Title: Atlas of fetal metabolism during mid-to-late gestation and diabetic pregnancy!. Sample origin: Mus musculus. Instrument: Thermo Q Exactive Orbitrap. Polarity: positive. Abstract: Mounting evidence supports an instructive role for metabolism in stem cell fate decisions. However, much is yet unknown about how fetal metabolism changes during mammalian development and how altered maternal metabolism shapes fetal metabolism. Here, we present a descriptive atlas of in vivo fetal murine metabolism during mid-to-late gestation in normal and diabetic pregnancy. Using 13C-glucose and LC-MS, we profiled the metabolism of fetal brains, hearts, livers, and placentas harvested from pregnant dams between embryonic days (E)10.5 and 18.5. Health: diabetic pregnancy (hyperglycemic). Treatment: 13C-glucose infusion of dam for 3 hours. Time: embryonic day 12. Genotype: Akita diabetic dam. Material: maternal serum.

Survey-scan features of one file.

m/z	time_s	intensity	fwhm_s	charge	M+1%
167.1538	11	2.3e4	30	-	-
423.2469	18	4.8e3	27	-	-
212.1271	24	5.4e4	40	-	-
148.0341	28	4.8e3	20	-	-
212.1729	31	2.8e4	24	-	-
212.1800	31	2.0e4	24	-	-
212.0716	31	9.4e3	61	-	-
158.1728	31	5.0e3	31	-	-
201.1479	31	4.8e3	48	-	-
157.1695	41	4.9e4	58	-	-
239.1482	41	6.3e3	41	-	-
207.1333	41	5.4e3	48	-	-
405.2215	41	5.1e3	58	-	-
433.0405	41	4.5e3	48	-	-
210.1850	41	4.3e3	27	-	-
234.0640	41	4.0e3	34	-	-
134.0809	41	3.9e3	24	-	-
137.0246	45	5.1e3	34	-	-
208.1541	45	5.0e3	44	-	-
159.1487	45	4.2e3	44	-	-
211.1434	48	4.9e3	34	-	-
141.0654	48	4.7e3	41	-	-
359.1204	52	5.4e3	24	-	-
212.0112	55	4.5e4	14	-	-
220.1322	55	4.9e3	58	-	-
143.0699	55	4.6e3	34	-	-
155.1173	59	5.5e3	20	-	-
227.1631	59	5.0e3	61	-	-
382.0389	59	4.5e3	24	-	-
212.1785	62	3.8e4	20	-	-
315.1482	62	5.1e3	24	-	-
135.1165	62	5.0e3	31	-	-
201.1844	62	4.5e3	27	-	-
223.1684	62	4.0e3	31	-	-
81.0174	62	3.7e3	41	-	-
212.1364	65	1.5e4	41	-	-
627.1132	65	4.7e3	44	-	-
313.9821	65	4.5e3	31	-	-
205.1429	65	4.3e3	24	-	-
212.0904	69	1.2e5	24	-	-
335.1564	69	7.6e3	54	-	-
104.0743	72	4.9e3	44	-	-
370.1845	72	4.1e3	24	-	-
262.9423	72	3.9e3	20	-	-
212.1292	76	6.4e4	68	-	-
202.0680	76	3.2e4	44	-	-
212.0620	79	6.6e4	34	-	-
359.7325	85	3.7e5	12	-	-
89.7293	88	4.2e5	19	-	-
405.7747	88	3.2e5	11	-	-
568.4561	88	3.1e5	12	-	-
558.5058	88	2.9e5	33	-	-
431.2325	88	2.6e5	15	-	-
83.0842	91	4.0e5	19	-	-
87.3989	91	3.5e5	22	-	-
383.7628	91	3.5e5	25	-	-
576.3671	91	3.2e5	22	-	-
85.1716	91	3.2e5	19	-	-
322.1929	91	3.0e5	22	-	-
87.0626	91	2.8e5	14	-	-
427.5968	91	2.7e5	8	-	-
609.5190	93	4.1e5	22	-	-
279.1584	93	3.7e5	36	-	-
84.3960	93	3.6e5	16	-	-
820.5827	93	3.5e5	14	-	-
336.3247	96	4.1e5	22	-	-
141.1364	96	4.0e5	19	-	-
577.5657	96	3.9e5	16	-	-
179.1790	96	3.9e5	14	-	-
163.1475	96	3.8e5	22	-	-
271.2259	96	3.8e5	14	-	-
323.3046	96	3.7e5	22	-	-
617.5952	96	3.6e5	22	-	-
326.3043	96	3.4e5	24	-	-
81.0692	96	3.0e5	11	-	-
165.1631	96	2.6e5	16	-	-
336.5666	99	4.1e5	25	-	-
325.3203	99	3.9e5	38	-	-
504.2068	99	3.9e5	22	-	-
140.3817	99	3.5e5	14	-	-
764.5352	99	3.2e5	11	-	-
125.0958	102	4.0e5	33	-	-
703.5731	102	3.3e5	14	-	-
175.1477	102	2.0e5	33	-	-
802.5721	104	4.0e5	14	-	-
430.2020	104	3.6e5	16	-	-
478.2912	104	3.6e5	14	-	-
149.1320	104	3.4e5	27	-	-
70.8197	104	2.9e5	24	-	-
183.1373	104	2.7e5	19	-	-
133.1008	104	2.1e5	19	-	-
324.2157	107	4.1e5	11	-	-
288.2524	107	4.0e5	25	-	-
223.1143	107	4.0e5	14	-	-
128.1067	107	3.9e5	35	-	-
271.1771	107	3.7e5	17	-	-
274.2157	107	3.6e5	16	-	-
246.1692	107	3.5e5	28	-	-
327.2629	107	3.5e5	14	-	-
135.1165	107	3.4e5	30	-	-
